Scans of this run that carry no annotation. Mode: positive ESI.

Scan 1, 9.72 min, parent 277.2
277.5 (11), 277.2 (100), 256.1 (27), 237.1 (33), 211.9 (39), 192.1 (23), 111.7 (47), 87.4 (39)

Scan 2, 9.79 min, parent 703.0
703.0 (11), 703.0 (16), 701.4 (11), 566.9 (26), 499.0 (9), 498.9 (23), 432.9 (12), 431.9 (14), 431.2 (10), 430.9 (100), 363.3 (10), 362.9 (22), 227.0 (47), 159.0 (33)

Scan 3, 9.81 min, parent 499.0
499.4 (17), 430.9 (20), 362.9 (46), 294.9 (17), 228.9 (11), 228.0 (12), 227.0 (100), 208.0 (11), 201.2 (15), 191.9 (11), 181.5 (12), 159.0 (13), 129.7 (11), 90.7 (15)

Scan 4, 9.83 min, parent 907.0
906.8 (25), 838.8 (29), 770.8 (60), 703.8 (20), 702.9 (39), 634.9 (46), 566.9 (54), 498.9 (25), 430.9 (32), 362.9 (27), 249.2 (19), 227.0 (100), 172.7 (16), 159.0 (38)

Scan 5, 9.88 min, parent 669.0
666.7 (16), 666.4 (19), 634.9 (20), 566.9 (21), 566.9 (62), 557.5 (21), 498.9 (38), 430.9 (59), 362.9 (32), 226.9 (100), 221.9 (19), 159.0 (60), 144.1 (17), 107.2 (16)

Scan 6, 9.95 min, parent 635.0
634.9 (9), 567.9 (10), 566.9 (15), 498.9 (42), 432.9 (9), 431.9 (11), 430.9 (100), 364.9 (10), 362.9 (100), 294.9 (18), 228.0 (13), 227.0 (57), 160.0 (8), 159.0 (27)

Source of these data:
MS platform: maXis
Preparation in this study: Skin swabs extracted in 50% ethanol, analysed by LC-MS/MS on a Bruker maXis qTOF.
Sample: material: beauty product; run type: standard
Title: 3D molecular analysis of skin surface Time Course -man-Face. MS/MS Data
